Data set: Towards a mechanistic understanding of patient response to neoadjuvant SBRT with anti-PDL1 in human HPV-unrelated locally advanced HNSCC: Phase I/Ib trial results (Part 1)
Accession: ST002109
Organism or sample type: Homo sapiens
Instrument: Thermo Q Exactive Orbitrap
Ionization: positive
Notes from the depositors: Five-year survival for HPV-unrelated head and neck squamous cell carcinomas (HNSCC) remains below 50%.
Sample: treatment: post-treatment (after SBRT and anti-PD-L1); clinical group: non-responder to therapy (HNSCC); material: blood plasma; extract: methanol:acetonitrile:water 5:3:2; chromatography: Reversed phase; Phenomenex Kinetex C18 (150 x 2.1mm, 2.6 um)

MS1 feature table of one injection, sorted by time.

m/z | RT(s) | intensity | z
182.058 | 53 | 2.5e4 | -
149.953 | 53 | 5.5e4 | -
168.013 | 54 | 3.5e4 | -
172.977 | 55 | 2.0e5 | -
199.046 | 55 | 4.5e4 | -
167.963 | 55 | 3.9e4 | -
297.242 | 55 | 2.2e4 | -
190.988 | 55 | 3.3e4 | -
667.176 | 55 | 2.4e4 | -
141.102 | 55 | 2.7e4 | -
389.973 | 55 | 2.1e4 | -
149.940 | 56 | 2.7e4 | -
288.004 | 56 | 2.7e4 | -
224.128 | 56 | 3.5e4 | -
510.185 | 56 | 3.4e4 | -
109.076 | 56 | 3.1e4 | -
112.067 | 56 | 2.6e4 | -
215.164 | 56 | 2.5e4 | -
411.093 | 56 | 2.4e4 | -
237.221 | 56 | 2.4e4 | -
595.136 | 56 | 2.4e4 | -
216.123 | 56 | 2.3e4 | -
185.092 | 56 | 2.3e4 | -
190.107 | 56 | 2.3e4 | -
263.149 | 56 | 2.2e4 | -
194.975 | 57 | 3.3e4 | -
211.169 | 57 | 2.9e4 | -
119.082 | 57 | 2.8e4 | -
301.141 | 57 | 2.4e4 | -
100.012 | 57 | 3.0e4 | -
101.035 | 57 | 3.0e4 | -
611.187 | 57 | 2.6e4 | -
174.128 | 57 | 2.5e4 | -
357.066 | 57 | 2.4e4 | -
262.038 | 57 | 1.2e5 | -
141.051 | 57 | 2.9e4 | -
374.098 | 57 | 2.6e4 | -
201.076 | 59 | 2.7e4 | -
594.158 | 59 | 2.6e4 | -
202.107 | 59 | 2.4e4 | -
120.024 | 59 | 2.0e5 | -
82.538 | 59 | 1.7e5 | -
190.979 | 59 | 8.2e4 | -
360.150 | 59 | 7.4e4 | -
192.976 | 59 | 4.7e4 | -
153.066 | 60 | 2.4e5 | -
148.018 | 60 | 1.9e5 | -
218.139 | 60 | 1.3e5 | -
141.959 | 60 | 1.3e5 | -
135.003 | 60 | 9.9e4 | -
184.986 | 60 | 9.9e4 | -
171.034 | 60 | 9.9e4 | -
169.977 | 60 | 8.5e4 | -
226.084 | 60 | 6.6e4 | -
84.960 | 60 | 5.8e4 | -
111.985 | 60 | 5.5e4 | -
183.138 | 60 | 4.7e4 | -
94.547 | 60 | 4.2e4 | -
406.138 | 60 | 3.4e4 | -
154.967 | 60 | 3.3e4 | -
83.537 | 60 | 3.1e4 | -
116.002 | 60 | 2.9e4 | -
138.091 | 60 | 1.6e5 | -
135.080 | 60 | 9.9e4 | -
120.981 | 60 | 4.5e4 | -
88.113 | 60 | 4.5e4 | -
82.066 | 60 | 4.1e4 | -
97.065 | 60 | 3.5e4 | -
152.082 | 60 | 2.8e4 | -
124.076 | 61 | 2.5e5 | -
128.107 | 61 | 2.3e5 | -
156.102 | 61 | 1.7e5 | -
142.123 | 61 | 1.7e5 | -
116.107 | 61 | 1.4e5 | -
126.092 | 61 | 1.3e5 | -
80.050 | 61 | 1.1e5 | -
155.070 | 61 | 1.0e5 | -
180.065 | 61 | 1.0e5 | -
141.091 | 61 | 9.5e4 | -
109.076 | 61 | 9.0e4 | -
158.118 | 61 | 8.8e4 | -
170.117 | 61 | 7.9e4 | -
95.061 | 61 | 7.6e4 | -
164.107 | 61 | 7.5e4 | -
100.113 | 61 | 7.2e4 | -
81.034 | 61 | 6.7e4 | -
151.075 | 61 | 6.6e4 | -
152.107 | 61 | 6.3e4 | -
133.076 | 61 | 5.6e4 | -
156.138 | 61 | 5.5e4 | -
144.138 | 61 | 5.3e4 | -
150.055 | 61 | 5.3e4 | -
123.092 | 61 | 4.8e4 | -
162.091 | 61 | 3.9e4 | -
192.102 | 61 | 3.8e4 | -
134.060 | 61 | 3.8e4 | -
153.102 | 61 | 3.8e4 | -
95.050 | 61 | 3.4e4 | -
125.043 | 61 | 3.4e4 | -
109.065 | 61 | 3.3e4 | -
224.128 | 61 | 2.8e4 | -
121.065 | 61 | 2.6e4 | -
103.039 | 61 | 2.6e5 | -
125.071 | 61 | 2.3e5 | -
122.060 | 61 | 2.2e5 | -
140.071 | 61 | 1.7e5 | -
101.060 | 61 | 1.5e5 | -
180.102 | 61 | 1.3e5 | -
155.107 | 61 | 1.1e5 | -
158.081 | 61 | 1.1e5 | -
109.102 | 61 | 1.0e5 | -
164.071 | 61 | 9.5e4 | -
125.060 | 61 | 8.6e4 | -
139.075 | 61 | 8.6e4 | -
168.102 | 61 | 8.2e4 | -
141.055 | 61 | 8.0e4 | -
137.071 | 61 | 7.7e4 | -
139.087 | 61 | 7.2e4 | -
95.086 | 61 | 6.6e4 | -
150.091 | 61 | 6.3e4 | -
139.112 | 61 | 6.2e4 | -
182.118 | 61 | 6.0e4 | -
144.048 | 61 | 5.9e4 | -
151.087 | 61 | 5.7e4 | -
85.066 | 61 | 5.6e4 | -
157.122 | 61 | 5.5e4 | -
184.097 | 61 | 5.4e4 | -
137.060 | 61 | 5.2e4 | -
185.081 | 61 | 5.0e4 | -
208.097 | 61 | 4.2e4 | -
148.076 | 61 | 3.9e4 | -
131.070 | 61 | 3.8e4 | -
166.050 | 61 | 3.7e4 | -
157.050 | 61 | 3.7e4 | -
176.071 | 61 | 3.6e4 | -
186.149 | 61 | 3.3e4 | -
165.091 | 61 | 3.3e4 | -
213.148 | 61 | 3.1e4 | -
210.112 | 61 | 2.9e4 | -
197.117 | 61 | 2.8e4 | -
160.076 | 61 | 2.8e4 | -
165.102 | 61 | 2.8e4 | -
102.092 | 61 | 2.2e5 | -
98.061 | 61 | 1.2e5 | -
87.045 | 61 | 1.1e5 | -
109.029 | 61 | 9.2e4 | -
172.097 | 61 | 9.0e4 | -
113.024 | 61 | 5.1e4 | -
81.071 | 61 | 5.0e4 | -
173.117 | 61 | 5.0e4 | -
153.055 | 61 | 4.3e4 | -
171.065 | 61 | 3.8e4 | -
119.061 | 61 | 3.4e4 | -
184.133 | 61 | 2.9e4 | -
90.092 | 62 | 2.3e5 | -
111.056 | 62 | 2.2e5 | -
69.046 | 62 | 1.8e5 | -
108.045 | 62 | 1.8e5 | -
99.056 | 62 | 1.5e5 | -
111.092 | 62 | 7.1e4 | -
97.040 | 62 | 7.0e4 | -
157.086 | 62 | 6.3e4 | -
138.066 | 62 | 5.5e4 | -
83.050 | 62 | 5.3e4 | -
196.097 | 62 | 5.1e4 | -
194.081 | 62 | 4.7e4 | -
107.071 | 62 | 4.1e4 | -
71.050 | 62 | 3.9e4 | -
135.117 | 62 | 3.5e4 | -
198.112 | 62 | 3.0e4 | -
160.133 | 62 | 2.7e4 | -
122.072 | 62 | 5.4e4 | -
141.102 | 62 | 3.5e4 | -
159.102 | 62 | 2.9e4 | -
181.097 | 62 | 2.6e4 | -
188.092 | 63 | 2.9e4 | -
153.033 | 63 | 4.8e4 | -
186.981 | 63 | 4.6e4 | -
152.036 | 63 | 4.3e4 | -
183.065 | 63 | 3.5e4 | -
104.031 | 63 | 3.3e4 | -
230.982 | 63 | 2.9e4 | -
130.008 | 63 | 1.9e5 | -
149.071 | 63 | 8.2e4 | -
173.030 | 63 | 5.7e4 | -
187.096 | 65 | 1.1e5 | -
126.972 | 65 | 6.4e4 | -
198.992 | 65 | 4.1e4 | -
201.076 | 65 | 3.8e4 | -
83.537 | 65 | 3.2e4 | -
199.108 | 65 | 3.2e4 | -
190.107 | 65 | 3.1e4 | -
117.074 | 65 | 2.8e4 | -
174.128 | 65 | 2.6e4 | -
224.128 | 65 | 2.6e4 | -
594.158 | 65 | 2.6e4 | -
658.225 | 65 | 2.5e4 | -
279.159 | 65 | 2.7e5 | -
98.513 | 65 | 2.0e5 | -
145.035 | 65 | 1.3e5 | -
176.013 | 65 | 1.2e5 | -
299.062 | 65 | 1.0e5 | -
332.119 | 65 | 8.7e4 | -
168.077 | 65 | 6.8e4 | -
205.086 | 65 | 6.8e4 | -
199.029 | 65 | 6.3e4 | -
299.079 | 65 | 6.3e4 | -
185.983 | 65 | 5.4e4 | -
162.076 | 65 | 5.1e4 | -
185.023 | 65 | 5.0e4 | -
178.991 | 65 | 4.4e4 | -
140.082 | 65 | 4.1e4 | -
110.009 | 65 | 3.8e4 | -
182.058 | 65 | 3.5e4 | -
162.007 | 65 | 3.4e4 | -
200.092 | 65 | 3.3e4 | -
667.176 | 65 | 3.2e4 | -
357.066 | 65 | 3.1e4 | -
111.541 | 65 | 2.9e4 | -
221.117 | 65 | 2.8e4 | -
202.107 | 65 | 2.8e4 | -
134.045 | 65 | 2.8e4 | -
185.092 | 65 | 2.7e4 | -
139.988 | 65 | 8.3e4 | -
85.040 | 65 | 4.0e4 | -
141.051 | 65 | 3.9e4 | -
147.065 | 65 | 3.8e4 | -
141.983 | 65 | 3.8e4 | -
164.067 | 65 | 3.6e4 | -
182.092 | 65 | 3.4e4 | -
150.077 | 65 | 3.3e4 | -
301.141 | 65 | 3.0e4 | -
611.187 | 65 | 2.8e4 | -
216.123 | 65 | 2.7e4 | -
217.105 | 65 | 2.7e4 | -
120.066 | 66 | 3.1e4 | -
131.090 | 66 | 2.2e4 | -
121.065 | 66 | 2.2e4 | -
129.055 | 67 | 2.3e5 | -
322.077 | 67 | 4.0e4 | -
90.977 | 67 | 3.1e4 | -
174.954 | 67 | 2.7e4 | -
359.028 | 67 | 2.2e4 | -
100.033 | 68 | 2.7e4 | -
315.093 | 68 | 9.0e4 | -
122.020 | 68 | 5.2e4 | -
192.065 | 68 | 3.8e4 | -
70.030 | 68 | 3.6e4 | -
128.082 | 68 | 3.5e4 | -
110.522 | 68 | 2.9e4 | -
76.077 | 68 | 2.8e4 | -
328.102 | 68 | 1.9e5 | 1
373.160 | 68 | 1.4e5 | -
121.084 | 68 | 1.4e5 | -
350.084 | 68 | 1.0e5 | -
163.112 | 68 | 2.6e4 | -
263.149 | 68 | 2.6e4 | -
129.055 | 69 | 1.8e5 | -
133.097 | 69 | 2.9e4 | -
125.038 | 69 | 2.4e4 | -
174.076 | 69 | 2.3e4 | -
137.065 | 71 | 7.7e4 | -
102.014 | 71 | 4.1e4 | -
131.049 | 71 | 3.8e4 | -
595.135 | 71 | 2.9e4 | -
152.082 | 71 | 2.2e4 | -
104.031 | 72 | 2.3e4 | -
103.087 | 72 | 2.9e4 | -
539.146 | 72 | 2.5e4 | -
237.221 | 72 | 2.2e4 | -
221.117 | 73 | 2.9e4 | -
156.966 | 73 | 2.4e4 | -
241.180 | 73 | 2.3e4 | -
174.128 | 73 | 2.2e4 | -
224.128 | 73 | 2.1e4 | -
73.029 | 73 | 3.2e4 | -
107.086 | 73 | 2.7e4 | -
174.076 | 73 | 2.1e4 | -
129.055 | 74 | 1.5e5 | -
111.541 | 74 | 2.9e4 | -
193.122 | 74 | 2.4e4 | -
225.060 | 74 | 1.2e5 | -
280.162 | 74 | 5.1e4 | -
594.158 | 74 | 2.5e4 | -
211.133 | 74 | 2.4e4 | -
213.185 | 74 | 5.6e4 | -
168.055 | 74 | 2.8e4 | -
658.224 | 74 | 2.3e4 | -
227.022 | 74 | 2.2e4 | -
121.065 | 74 | 2.2e4 | -
88.024 | 76 | 1.7e5 | -
91.028 | 76 | 4.5e4 | -
115.070 | 76 | 2.9e4 | -
141.102 | 76 | 2.7e4 | -
149.940 | 76 | 2.0e4 | -
129.055 | 76 | 1.7e5 | -
90.977 | 76 | 2.8e4 | -
357.066 | 76 | 2.7e4 | -
75.056 | 77 | 2.0e5 | -
99.513 | 77 | 6.9e4 | -
121.040 | 77 | 2.5e4 | -
76.077 | 77 | 2.4e4 | -
83.038 | 78 | 3.0e4 | -
133.097 | 78 | 2.3e4 | -
113.096 | 78 | 2.9e4 | -
197.117 | 78 | 2.4e4 | -
167.055 | 79 | 2.4e5 | -
209.092 | 79 | 8.7e4 | -
539.146 | 79 | 3.0e4 | -
595.135 | 79 | 2.4e4 | -
128.019 | 79 | 1.3e5 | -
102.971 | 79 | 5.1e4 | -
218.139 | 79 | 2.5e4 | -
200.972 | 80 | 1.7e5 | -
73.533 | 80 | 4.6e4 | -
337.075 | 80 | 4.5e4 | -
94.547 | 80 | 3.5e4 | -
100.510 | 80 | 3.0e4 | -
161.970 | 80 | 2.8e4 | -
130.159 | 80 | 2.6e4 | -
114.972 | 80 | 7.5e4 | -
69.034 | 80 | 4.3e4 | -
185.154 | 80 | 3.7e4 | -
374.098 | 80 | 3.0e4 | -
81.034 | 80 | 2.9e4 | -
406.138 | 80 | 2.8e4 | -
109.065 | 80 | 2.4e4 | -
172.170 | 80 | 2.3e4 | -
305.179 | 80 | 2.2e4 | -
126.103 | 80 | 5.3e4 | -
230.982 | 80 | 4.1e4 | -
253.216 | 80 | 3.3e4 | -
225.185 | 80 | 3.2e4 | -
171.076 | 80 | 3.1e4 | -
212.092 | 80 | 2.9e4 | -
162.998 | 80 | 2.6e4 | -
106.050 | 80 | 2.6e4 | -
133.101 | 80 | 2.6e4 | -
141.102 | 80 | 2.5e4 | -
237.221 | 80 | 2.4e4 | -
193.122 | 80 | 2.2e4 | -
85.077 | 81 | 2.0e5 | -
131.974 | 81 | 8.4e4 | -
87.092 | 81 | 7.6e4 | -
150.014 | 81 | 6.3e4 | -
171.138 | 81 | 4.1e4 | -
101.035 | 81 | 3.0e4 | -
667.176 | 81 | 2.8e4 | -
79.019 | 81 | 1.9e5 | -
117.055 | 81 | 1.1e5 | -
115.964 | 81 | 5.3e4 | -
331.284 | 81 | 3.2e4 | -
217.105 | 81 | 2.7e4 | -
171.065 | 81 | 2.7e4 | -
215.164 | 81 | 2.7e4 | -
233.138 | 82 | 2.5e4 | -
107.086 | 82 | 2.3e4 | -
113.964 | 82 | 2.5e5 | -
129.055 | 82 | 1.7e5 | -
128.951 | 82 | 1.6e5 | -
133.050 | 82 | 3.3e4 | -
411.093 | 82 | 2.8e4 | -
159.969 | 83 | 1.1e5 | -
389.973 | 83 | 3.3e4 | -
133.097 | 83 | 2.4e4 | -
100.033 | 83 | 2.7e4 | -
112.067 | 84 | 2.9e4 | -
76.077 | 84 | 2.6e4 | -
208.097 | 84 | 2.1e4 | -
95.050 | 84 | 2.0e4 | -
101.080 | 84 | 5.8e4 | -
104.031 | 84 | 2.6e4 | -
161.970 | 84 | 2.0e4 | -
88.113 | 85 | 2.3e4 | -
129.055 | 85 | 1.4e5 | -
174.128 | 85 | 2.3e4 | -
69.071 | 85 | 2.2e4 | -
117.074 | 86 | 2.6e4 | -
237.221 | 86 | 2.5e4 | -
193.122 | 86 | 2.2e4 | -
100.012 | 87 | 3.3e4 | -
121.040 | 87 | 2.6e4 | -
106.050 | 87 | 2.3e4 | -
466.127 | 87 | 2.0e4 | -
129.055 | 88 | 1.6e5 | -
163.112 | 88 | 2.3e4 | -
83.038 | 88 | 3.0e4 | -
185.092 | 88 | 2.1e4 | -
211.133 | 89 | 2.4e4 | -
126.046 | 90 | 2.1e4 | -
390.111 | 90 | 8.9e4 | -
180.087 | 90 | 4.5e4 | -
115.070 | 90 | 3.2e4 | -
539.146 | 90 | 3.2e4 | -
89.072 | 90 | 3.1e4 | -
263.149 | 90 | 3.0e4 | -
156.966 | 90 | 2.8e4 | -
172.169 | 90 | 2.5e4 | -
168.055 | 90 | 2.2e4 | -
83.537 | 91 | 3.0e4 | -
